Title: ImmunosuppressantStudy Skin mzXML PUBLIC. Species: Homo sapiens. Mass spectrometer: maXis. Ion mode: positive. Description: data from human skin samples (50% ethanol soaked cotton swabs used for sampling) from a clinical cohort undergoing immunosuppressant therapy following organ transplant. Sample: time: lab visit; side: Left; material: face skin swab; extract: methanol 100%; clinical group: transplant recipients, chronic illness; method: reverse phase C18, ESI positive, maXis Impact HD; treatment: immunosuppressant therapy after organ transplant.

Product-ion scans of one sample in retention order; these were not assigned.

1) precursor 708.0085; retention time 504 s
# mass/charge	I
95.086	1
133.087	2
177.112	1
255.233	2
283.263	100
284.266	20
285.270	3
311.294	3
333.188	1
377.215	2
421.237	1

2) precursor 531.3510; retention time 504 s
# mass/charge	I
95.088	7
109.100	4
146.090	4
163.110	4
167.104	5
209.116	4
249.106	5
333.190	4
339.325	100
340.295	5
340.329	39
341.334	5
481.257	4
531.350	80

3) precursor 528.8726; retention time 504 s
# mass/charge	I
89.060	6
95.085	4
149.096	4
167.104	6
177.114	5
191.105	4
209.116	6
210.118	5
227.127	7
339.324	100
340.326	23
341.332	5
525.284	4
526.307	4

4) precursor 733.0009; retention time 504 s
# mass/charge	I
199.101	1
255.231	4
256.235	2
283.263	100
284.266	20
285.270	3
311.293	7
312.297	2
333.187	3
377.215	3
421.239	2
730.020	2
731.475	2
733.001	40

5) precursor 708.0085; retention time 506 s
# mass/charge	I
133.086	1
239.238	1
255.231	2
283.263	100
284.266	21
285.270	2
311.295	3
377.213	2
421.241	1

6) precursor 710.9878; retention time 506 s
# mass/charge	I
95.086	1
133.085	1
255.232	2
283.263	100
284.266	25
285.269	4
311.295	3
333.188	2
377.214	3
421.241	2
707.476	1
708.005	1
708.479	2
710.988	43

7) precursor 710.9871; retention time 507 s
# mass/charge	I
239.235	2
255.230	3
262.253	4
283.263	100
284.265	25
285.268	4
311.294	5
312.297	1
333.187	3
377.214	3
413.249	1
421.237	2
516.477	1
710.986	50

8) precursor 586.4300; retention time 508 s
# mass/charge	I
92.041	34
109.102	30
163.074	32
165.130	33
167.129	31
223.089	64
283.261	82
317.171	45
333.175	40
411.360	84
412.366	32
583.378	31
583.445	57
586.434	100

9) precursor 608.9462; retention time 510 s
# mass/charge	I
115.112	34
117.092	38
173.154	100
174.157	17
175.095	18
233.175	18
234.178	17
311.215	21
369.260	41
371.243	20
389.248	20
429.282	19
543.384	27
563.368	21

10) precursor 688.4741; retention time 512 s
# mass/charge	I
109.100	2
133.086	3
283.262	100
284.266	25
285.269	3
311.291	4
333.192	2
353.335	2
377.215	3
421.238	2
685.465	3
686.440	2
686.484	2
688.473	54

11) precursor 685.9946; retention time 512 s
# mass/charge	I
95.086	1
109.101	1
133.086	3
255.232	3
283.263	100
284.266	24
285.268	3
311.293	5
312.298	2
333.184	1
339.327	2
377.216	2
403.245	1
421.242	1

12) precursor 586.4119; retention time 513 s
# mass/charge	I
99.073	42
125.098	58
149.096	75
157.088	53
167.107	59
171.137	97
179.099	43
195.096	78
263.159	78
275.165	100
283.263	85
293.174	69
411.362	65
583.391	65

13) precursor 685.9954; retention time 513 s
# mass/charge	I
109.101	1
133.086	1
239.237	1
255.231	2
283.263	100
284.266	21
285.269	2
311.293	3
377.213	2
421.240	1

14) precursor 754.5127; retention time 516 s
# mass/charge	I
87.045	24
133.085	9
177.113	10
203.129	10
221.141	9
283.261	62
284.267	25
309.277	10
311.294	100
312.302	30
333.193	12
377.221	11
421.239	10
688.981	9

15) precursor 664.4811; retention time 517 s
# mass/charge	I
121.101	2
133.086	3
209.111	3
255.233	2
283.262	100
284.266	21
285.267	3
311.293	7
377.212	3
421.232	2
465.264	2
661.464	6
662.468	4
664.476	5

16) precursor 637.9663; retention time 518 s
# mass/charge	I
115.112	48
117.091	57
173.153	100
174.155	45
231.197	41
233.173	31
283.260	70
311.296	45
369.262	33
371.237	36
429.284	37
485.347	27
635.448	34
636.460	27

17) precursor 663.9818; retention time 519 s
# mass/charge	I
89.060	2
95.085	1
133.085	2
239.234	1
255.229	2
283.263	100
284.267	22
285.268	3
311.294	4
333.190	1
377.213	1
413.249	1
661.462	5
662.470	1

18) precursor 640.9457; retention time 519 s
# mass/charge	I
115.113	2
173.154	7
231.195	4
283.262	7
284.267	2
311.214	2
311.293	2
371.235	2
411.364	2
429.284	3
447.298	2
503.360	2
601.421	2
640.946	100

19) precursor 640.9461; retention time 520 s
# mass/charge	I
115.113	4
117.091	2
173.154	7
231.195	2
255.157	2
283.263	6
289.233	2
311.220	2
313.196	1
369.263	2
370.266	2
429.282	2
487.319	2
640.946	100

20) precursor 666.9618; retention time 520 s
# mass/charge	I
95.087	2
123.115	2
283.263	100
284.266	22
285.269	4
311.293	4
312.293	2
333.185	2
377.215	4
421.241	2
471.292	1
485.305	2
664.479	1
666.961	49

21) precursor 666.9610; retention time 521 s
# mass/charge	I
95.086	2
109.100	1
239.233	1
255.232	2
283.263	100
284.266	27
285.268	4
311.294	3
312.296	2
333.188	2
377.213	2
421.237	2
543.344	1
666.961	52

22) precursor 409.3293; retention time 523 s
# mass/charge	I
83.050	6
93.069	8
123.067	7
139.078	7
143.063	6
186.215	6
198.970	7
221.226	6
267.128	8
393.347	4
407.321	5
409.329	100

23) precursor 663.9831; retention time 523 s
# mass/charge	I
255.232	2
283.263	100
284.267	19
285.269	2
311.293	3
377.216	2

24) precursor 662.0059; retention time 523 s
# mass/charge	I
239.237	1
255.231	2
283.263	100
284.266	16
285.271	2
311.294	3
377.216	1
421.240	1

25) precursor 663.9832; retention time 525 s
# mass/charge	I
95.086	1
255.233	3
283.263	100
284.266	19
285.270	2
311.295	3
377.216	1

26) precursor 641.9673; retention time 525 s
# mass/charge	I
211.093	14
212.098	3
255.232	3
283.263	100
284.267	23
285.273	3
311.292	8
312.299	3
377.213	3
385.198	3
401.231	3
409.333	4
639.463	6
640.445	16

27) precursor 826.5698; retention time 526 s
# mass/charge	I
89.062	10
133.084	12
177.112	11
283.262	53
284.266	15
297.279	16
299.059	14
311.292	100
312.296	30
377.215	14
409.329	76
410.329	17
421.236	13
823.580	12

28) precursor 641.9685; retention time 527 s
# mass/charge	I
95.087	2
109.101	2
149.134	1
211.095	2
239.238	3
255.232	2
283.263	100
284.266	20
285.270	3
311.296	4
377.213	2
485.309	1
639.455	2
640.443	2

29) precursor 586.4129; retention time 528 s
# mass/charge	I
159.118	17
161.073	12
178.133	11
179.068	12
261.150	10
283.264	16
307.184	12
311.299	12
313.301	14
315.146	11
317.173	100
318.177	15
583.391	11
584.409	16

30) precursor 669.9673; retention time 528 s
# mass/charge	I
117.091	2
173.154	6
231.195	2
283.263	4
311.293	6
371.242	2
417.226	2
429.279	3
666.460	25
666.961	39
667.462	25
667.964	10
668.464	2
669.967	100

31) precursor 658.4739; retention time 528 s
# mass/charge	I
115.112	5
173.154	14
233.175	6
255.233	8
283.263	100
284.264	15
311.222	5
311.293	12
312.297	7
405.222	4
489.357	5
655.445	9
655.931	5
656.436	6

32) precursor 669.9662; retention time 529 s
# mass/charge	I
115.112	3
117.090	4
173.155	8
283.260	5
311.295	3
369.263	3
371.237	3
429.281	3
666.459	16
666.961	25
667.464	19
667.964	9
668.443	13
669.966	100

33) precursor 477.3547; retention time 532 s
# mass/charge	I
147.119	10
161.093	8
175.017	7
251.047	100
252.048	23
253.046	14
307.109	65
308.112	22
309.108	7
363.172	37
364.174	19
420.240	7
475.299	9
475.349	10

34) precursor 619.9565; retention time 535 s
# mass/charge	I
95.088	2
133.087	3
171.139	2
177.116	2
199.171	5
209.077	2
283.263	100
284.267	27
285.271	4
311.292	4
333.189	2
539.997	2
617.432	3
618.440	2

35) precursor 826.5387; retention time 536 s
# mass/charge	I
177.111	16
188.105	7
283.213	7
283.262	69
284.266	18
311.293	100
312.297	10
377.214	12
472.295	7
486.304	7
595.321	7
797.091	7
823.494	10
825.016	13

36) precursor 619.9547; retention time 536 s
# mass/charge	I
95.085	2
109.099	2
171.138	2
209.077	3
239.236	2
255.230	6
263.164	1
283.262	100
284.265	21
285.268	4
311.294	7
377.213	2
413.260	1
617.434	2

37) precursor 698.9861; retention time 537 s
# mass/charge	I
115.112	3
173.153	5
177.109	1
231.197	2
283.263	10
284.267	2
311.294	10
312.296	2
369.261	2
377.216	2
417.220	1
429.277	2
697.470	2
698.987	100

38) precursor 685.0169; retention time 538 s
# mass/charge	I
89.060	14
115.112	25
173.153	59
175.133	23
231.195	16
283.263	100
284.266	22
311.295	69
312.297	20
401.231	39
402.235	16
429.268	24
682.610	16
683.492	16

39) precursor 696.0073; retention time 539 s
# mass/charge	I
115.112	50
117.092	37
173.154	100
174.158	18
231.195	39
283.262	53
311.294	64
312.298	17
369.259	19
371.238	21
427.299	15
429.280	22
487.322	15
659.475	13

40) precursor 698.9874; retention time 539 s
# mass/charge	I
115.111	2
117.091	1
173.154	6
174.157	1
231.195	2
283.264	8
284.268	2
311.295	8
312.298	2
371.240	2
417.221	1
427.299	2
697.457	1
698.987	100

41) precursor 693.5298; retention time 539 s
# mass/charge	I
115.113	40
117.091	35
173.153	100
174.156	17
231.195	42
233.175	19
283.261	51
311.294	67
312.297	18
369.259	13
371.238	18
427.305	13
429.281	19
445.315	15

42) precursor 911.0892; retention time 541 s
# mass/charge	I
89.060	3
133.086	14
177.112	9
188.101	3
210.117	4
221.139	4
283.262	100
284.266	19
311.294	95
312.297	21
377.212	6
385.227	3
421.238	4
909.577	4

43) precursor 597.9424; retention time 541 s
# mass/charge	I
95.086	4
167.106	6
213.112	4
255.231	4
277.176	5
283.262	100
284.266	24
311.295	5
315.157	8
316.157	4
317.171	25
345.203	4
411.361	67
412.362	34

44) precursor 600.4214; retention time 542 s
# mass/charge	I
95.086	3
157.098	2
283.263	24
284.266	8
311.293	4
312.299	3
315.157	2
317.173	28
318.174	5
393.355	2
411.362	100
412.366	39
413.370	6
600.422	30

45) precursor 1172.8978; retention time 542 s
# mass/charge	I
89.060	1
177.113	2
255.233	3
281.246	1
283.264	100
284.267	17
285.270	4
311.295	5
327.290	2
328.293	2
371.314	2
415.340	2
416.345	1
1172.896	11

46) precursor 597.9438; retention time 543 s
# mass/charge	I
81.073	3
133.102	2
157.100	2
165.094	2
167.107	2
195.103	3
283.263	25
284.267	5
315.154	2
317.171	13
393.356	3
411.363	100
412.366	36
413.369	4

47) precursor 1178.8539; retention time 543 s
# mass/charge	I
133.089	4
239.241	3
256.234	3
283.264	58
284.266	40
285.272	8
311.292	13
312.298	7
314.298	3
328.288	3
1173.898	4
1174.911	6
1175.920	3
1178.856	100

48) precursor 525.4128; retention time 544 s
# mass/charge	I
157.105	1
243.136	1
393.335	2
394.339	1
409.330	1
451.376	16
452.380	4
453.383	1
522.593	1
525.413	100

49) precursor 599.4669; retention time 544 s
# mass/charge	I
157.102	2
195.100	1
213.111	1
213.163	1
283.263	9
284.268	3
311.298	2
315.157	2
317.173	28
318.175	5
393.352	1
411.362	100
412.366	29
413.369	5

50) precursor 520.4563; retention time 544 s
# mass/charge	I
85.102	9
105.105	4
115.075	19
131.089	3
139.073	3
145.099	4
150.101	4
159.119	5
217.119	4
263.162	100
264.164	20
265.173	8
473.353	4
517.826	4

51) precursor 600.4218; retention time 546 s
# mass/charge	I
123.120	6
233.113	5
283.264	40
284.264	7
311.294	12
317.173	65
318.174	15
319.188	17
347.221	9
411.362	100
412.365	22
413.376	7
597.478	6
600.422	30

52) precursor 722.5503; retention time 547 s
# mass/charge	I
115.112	48
117.093	18
133.087	22
173.154	100
227.200	59
231.195	33
233.175	30
255.232	20
283.263	93
284.266	25
311.296	58
369.260	24
371.241	22
429.283	25

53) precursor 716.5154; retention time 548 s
# mass/charge	I
115.111	40
117.090	17
173.152	63
174.157	20
231.195	27
269.245	17
283.262	100
284.263	22
297.281	36
311.294	64
312.299	26
429.276	19
561.400	16
713.526	18

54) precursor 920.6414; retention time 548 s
# mass/charge	I
89.062	4
117.093	5
133.086	8
177.112	5
283.263	96
284.267	25
285.271	4
311.294	100
312.296	28
377.216	10
421.243	3
917.654	4
918.650	5
920.644	8

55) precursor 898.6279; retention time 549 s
# mass/charge	I
87.043	3
117.093	3
133.086	4
177.112	3
283.263	100
284.266	20
311.293	93
312.296	29
313.301	4
377.212	4
421.237	4
896.152	3
896.663	4
898.632	8

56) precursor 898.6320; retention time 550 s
# mass/charge	I
87.045	5
89.061	3
133.086	8
177.112	5
203.128	4
283.263	100
284.266	25
285.269	3
311.294	99
312.297	24
333.188	4
377.215	6
896.649	4
898.629	9

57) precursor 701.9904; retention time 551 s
# mass/charge	I
109.099	3
133.087	5
227.201	81
228.204	18
239.239	3
255.231	8
283.263	100
284.266	23
311.296	9
333.190	4
377.215	3
417.224	10
700.445	3
701.991	4

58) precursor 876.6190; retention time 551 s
# mass/charge	I
95.087	4
121.104	3
133.086	4
177.114	3
283.263	100
284.267	22
311.295	94
312.298	33
313.299	4
377.214	7
421.238	4
543.349	3
874.635	3
876.619	6

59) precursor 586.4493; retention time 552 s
# mass/charge	I
141.103	8
152.012	7
245.076	11
283.260	13
301.176	51
303.165	10
305.173	19
306.172	10
331.090	7
509.413	22
583.358	9
583.455	100
583.874	9
584.455	55

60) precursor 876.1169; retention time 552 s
# mass/charge	I
89.062	3
133.086	7
177.112	5
239.237	3
283.263	100
284.267	23
285.271	2
311.295	93
312.299	26
313.300	4
377.211	4
421.239	4
873.633	4
876.115	7

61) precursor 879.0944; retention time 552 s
# mass/charge	I
133.087	5
283.263	100
284.267	18
285.269	6
309.276	4
311.294	87
312.297	28
313.302	4
333.188	4
377.214	6
876.112	8
876.621	9
877.112	5
879.097	65

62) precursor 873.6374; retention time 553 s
# mass/charge	I
89.059	3
133.086	4
221.138	2
283.263	100
284.267	14
311.294	93
312.297	22
313.301	2
355.316	2
377.214	4
415.346	2
421.242	3
871.624	6
873.627	5

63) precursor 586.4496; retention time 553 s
# mass/charge	I
167.103	6
209.116	5
283.264	4
301.177	15
302.179	4
329.212	4
331.191	4
331.227	4
509.417	17
510.421	16
583.372	5
583.456	100
584.459	74
586.456	8

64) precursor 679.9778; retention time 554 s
# mass/charge	I
133.089	8
199.169	25
227.201	100
228.204	17
255.231	6
283.264	89
284.266	21
299.059	6
311.295	38
312.296	6
377.216	13
378.216	7
399.219	6
677.528	7

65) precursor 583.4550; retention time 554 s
# mass/charge	I
99.046	3
167.118	4
191.104	5
197.122	4
209.119	7
223.171	3
233.115	3
299.163	6
301.178	8
327.193	4
397.402	3
509.422	13
581.448	4
583.456	100

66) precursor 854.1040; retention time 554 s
# mass/charge	I
133.086	5
283.264	93
284.267	22
285.270	2
311.295	100
312.299	21
313.300	4
333.188	4
377.217	6
421.242	4
851.574	2
851.622	3
852.130	3
854.102	8

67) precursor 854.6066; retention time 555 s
# mass/charge	I
109.102	2
133.087	2
177.111	4
283.264	100
284.268	25
285.271	4
311.296	95
312.298	25
313.303	3
333.187	2
377.216	3
421.242	3
422.245	2
854.604	6

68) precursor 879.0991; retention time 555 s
# mass/charge	I
133.086	6
283.264	100
284.267	25
285.270	4
311.295	100
312.299	29
313.303	5
333.191	7
377.216	5
421.241	5
876.120	4
876.621	19
877.123	6
879.099	67

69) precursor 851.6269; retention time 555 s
# mass/charge	I
133.087	4
177.114	2
267.270	2
283.263	100
284.267	18
285.270	3
311.295	82
312.298	19
327.289	2
333.187	2
355.070	2
377.215	3
421.243	3
851.621	2

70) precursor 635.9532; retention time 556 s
# mass/charge	I
95.089	4
199.094	4
199.169	5
227.201	100
228.204	24
255.232	11
283.264	89
284.266	23
311.296	8
411.364	31
412.367	8
421.241	5
443.269	4
633.477	5

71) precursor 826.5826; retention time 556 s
# mass/charge	I
109.103	7
133.087	17
177.113	5
267.270	5
283.263	100
284.265	23
299.065	4
311.295	97
312.297	19
313.300	6
373.230	5
377.216	11
823.509	9
825.013	4

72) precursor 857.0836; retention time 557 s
# mass/charge	I
283.264	100
284.266	26
311.294	87
312.298	22
313.300	3
333.189	4
377.217	7
421.241	4
485.308	3
853.590	3
854.100	6
854.602	14
855.105	7
857.082	92

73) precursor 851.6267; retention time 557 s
# mass/charge	I
89.060	2
95.087	1
133.086	5
177.111	3
283.264	100
284.267	15
285.269	3
311.295	89
312.298	19
313.300	2
333.190	1
377.214	4
421.243	3
851.621	3

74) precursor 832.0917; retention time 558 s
# mass/charge	I
95.088	2
133.086	3
177.110	4
283.264	99
284.267	24
285.270	3
311.295	100
312.298	28
313.300	4
333.191	2
377.218	4
421.242	3
829.596	2
832.091	6

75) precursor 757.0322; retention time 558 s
# mass/charge	I
117.090	3
133.085	2
173.154	5
174.157	2
214.154	2
231.196	4
255.156	2
283.263	6
284.263	2
311.294	8
429.282	2
487.323	2
603.415	1
757.032	100

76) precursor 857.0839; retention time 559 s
# mass/charge	I
283.264	100
284.266	22
285.270	5
311.295	89
312.298	23
313.303	6
333.189	4
377.214	10
421.244	3
463.256	3
854.108	3
854.607	8
855.109	9
857.085	79

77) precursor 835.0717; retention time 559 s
# mass/charge	I
283.264	98
284.267	24
285.269	3
311.295	100
312.298	27
313.300	3
333.188	3
377.217	7
419.228	3
421.241	5
832.090	5
832.591	10
833.096	7
835.072	91

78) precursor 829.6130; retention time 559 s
# mass/charge	I
89.060	2
133.086	7
177.113	2
283.264	99
284.267	19
285.270	2
311.295	100
312.298	21
313.303	2
333.191	2
377.216	4
421.243	2
827.593	2
829.606	3

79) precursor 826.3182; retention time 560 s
# mass/charge	I
89.062	3
95.085	2
109.102	2
131.071	2
133.086	6
177.113	5
283.171	2
283.264	100
284.266	17
309.277	2
311.294	100
312.298	15
313.300	3
353.219	2

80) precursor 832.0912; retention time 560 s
# mass/charge	I
133.085	4
177.112	2
283.264	93
284.266	17
285.270	2
311.295	100
312.298	23
313.300	4
333.188	2
377.214	4
421.240	3
499.324	2
829.613	2
832.088	5

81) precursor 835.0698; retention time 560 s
# mass/charge	I
283.263	87
284.266	22
285.268	4
311.294	81
312.298	26
313.301	3
333.188	3
377.215	6
421.244	4
499.329	2
832.092	4
832.591	11
833.089	5
835.070	100

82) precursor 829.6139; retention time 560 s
# mass/charge	I
133.087	4
177.113	3
239.237	2
283.263	100
284.266	17
285.269	2
311.295	94
312.298	20
313.299	3
327.288	2
333.189	2
377.217	3
421.240	2
829.607	3

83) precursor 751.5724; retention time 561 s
# mass/charge	I
115.112	57
117.092	53
173.155	89
175.132	31
231.195	30
232.198	28
233.177	36
283.263	96
291.216	21
311.294	100
353.233	19
377.208	19
429.285	33
749.547	23

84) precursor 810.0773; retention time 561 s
# mass/charge	I
133.086	3
177.113	2
283.263	93
284.267	17
285.269	2
311.294	100
312.298	20
313.300	2
333.188	3
377.215	3
421.239	3
485.311	2
499.325	1
810.075	2

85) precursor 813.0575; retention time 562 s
# mass/charge	I
95.088	2
283.263	100
284.266	22
311.295	81
312.298	23
313.300	3
333.189	6
377.214	7
421.241	4
443.373	2
810.076	4
810.579	7
811.076	5
813.057	82

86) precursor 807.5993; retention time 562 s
# mass/charge	I
89.061	2
133.086	6
177.112	2
239.237	2
283.263	100
284.266	18
311.295	100
312.299	21
313.300	3
333.191	2
355.323	2
377.214	4
421.240	2
807.603	2

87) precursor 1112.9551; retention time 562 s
# mass/charge	I
89.060	34
119.053	58
133.086	78
147.047	38
163.078	65
177.112	35
207.105	100
225.042	21
227.199	34
233.118	27
239.097	23
251.133	78
283.265	32
355.070	22

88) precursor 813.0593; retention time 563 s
# mass/charge	I
283.264	95
284.267	24
285.270	3
311.295	95
312.299	30
313.302	3
333.191	3
377.216	5
421.243	4
513.341	2
810.076	6
810.578	7
811.082	5
813.059	100

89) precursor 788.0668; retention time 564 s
# mass/charge	I
133.086	3
177.115	7
283.263	100
284.267	22
285.271	2
311.295	98
312.298	20
313.299	3
377.215	6
421.244	3
785.552	12
786.051	9
786.557	5
788.067	3

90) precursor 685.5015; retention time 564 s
# mass/charge	I
125.098	5
217.196	6
241.220	5
283.263	10
297.277	6
311.296	20
313.302	5
389.244	6
401.180	7
401.230	100
402.233	37
682.573	8
683.487	11
685.502	43

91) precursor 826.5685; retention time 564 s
# mass/charge	I
89.060	5
177.112	4
219.102	4
255.232	16
256.237	10
283.263	100
284.267	11
285.268	4
311.227	4
311.294	54
312.298	16
790.545	5
791.038	6
826.579	6
